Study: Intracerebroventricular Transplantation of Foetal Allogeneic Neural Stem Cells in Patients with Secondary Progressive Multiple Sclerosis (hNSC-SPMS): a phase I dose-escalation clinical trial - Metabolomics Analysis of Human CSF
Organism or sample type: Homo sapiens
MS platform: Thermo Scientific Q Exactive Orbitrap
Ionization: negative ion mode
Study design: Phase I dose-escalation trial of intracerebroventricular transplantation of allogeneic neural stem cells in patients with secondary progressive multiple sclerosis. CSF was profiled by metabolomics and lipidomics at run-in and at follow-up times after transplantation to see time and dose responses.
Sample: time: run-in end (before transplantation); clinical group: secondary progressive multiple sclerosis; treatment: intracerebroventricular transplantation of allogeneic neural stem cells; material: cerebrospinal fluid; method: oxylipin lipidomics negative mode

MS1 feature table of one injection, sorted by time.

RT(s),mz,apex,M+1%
272,345.132,5.5e4,-
272,144.066,3.0e4,-
272,289.937,2.7e4,-
272,181.097,2.1e4,-
273,155.082,3.1e4,-
273,201.113,2.4e4,-
273,192.928,2.3e4,-
273,327.094,2.2e4,-
273,124.039,2.0e4,-
273,341.270,5.1e4,27
273,525.041,3.3e4,-
273,602.303,2.7e4,-
273,789.423,2.6e4,54
273,249.978,2.6e4,-
273,284.992,2.2e4,-
274,680.318,4.4e4,36
274,166.086,2.9e4,-
274,165.066,2.2e4,-
274,229.181,2.0e4,-
274,632.318,2.1e5,32
274,554.302,1.5e5,31
274,619.289,1.3e5,29
274,504.310,1.3e5,28
274,279.233,5.2e4,-
274,700.306,4.0e4,28
274,608.357,3.9e4,-
274,581.321,2.4e4,-
274,526.315,2.4e4,-
274,357.190,2.0e4,-
274,622.290,2.8e4,-
274,556.326,2.7e4,-
274,179.056,2.2e4,-
275,407.257,1.5e5,23
275,156.894,4.7e4,-
275,405.035,2.2e4,-
275,431.317,2.0e4,-
275,409.273,1.0e5,-
275,411.270,2.9e4,-
275,450.263,2.6e4,-
276,305.176,1.8e5,22
276,298.247,2.7e4,-
276,503.286,3.3e4,-
276,165.018,2.0e4,-
276,373.163,2.0e4,-
276,500.279,8.9e4,33
276,595.289,4.0e4,36
276,307.047,2.8e4,-
276,233.028,2.5e4,-
277,295.228,2.8e4,-
277,223.375,2.5e4,-
277,291.016,2.0e4,-
277,315.058,2.7e5,-
277,656.319,2.1e5,38
277,407.145,1.8e5,23
277,578.302,1.7e5,25
277,528.309,1.3e5,28
277,243.196,9.3e4,14
277,300.043,7.4e4,-
277,316.057,6.0e4,-
277,632.357,4.5e4,30
277,425.071,4.1e4,-
277,724.306,3.9e4,43
277,646.290,2.9e4,-
277,301.040,2.7e4,-
277,605.321,2.1e4,-
277,702.310,2.0e4,-
278,524.278,1.9e5,32
278,317.054,3.6e4,-
278,378.242,3.0e4,-
278,199.170,2.4e4,-
278,424.074,2.3e4,-
278,592.266,2.2e4,-
278,365.034,1.9e4,-
278,199.133,4.1e4,-
278,479.017,3.2e4,-
278,645.066,2.2e5,59
278,667.048,1.1e5,63
278,759.043,5.9e4,58
278,544.266,2.9e4,-
278,713.053,2.8e4,62
279,476.278,2.0e5,29
279,418.959,1.2e5,38
279,205.159,6.8e4,-
279,576.997,4.5e4,36
279,581.049,3.4e4,-
279,683.093,3.2e4,33
279,662.056,3.1e4,-
279,147.065,2.8e4,-
279,161.081,2.2e4,-
279,283.264,4.6e4,-
280,689.093,7.4e4,51
280,616.301,3.5e4,-
280,142.050,2.0e4,-
280,608.357,2.2e5,34
280,700.306,1.7e5,30
280,622.290,1.3e5,32
280,581.321,1.3e5,27
280,279.233,1.2e5,21
280,678.309,1.1e5,48
280,636.261,8.1e4,39
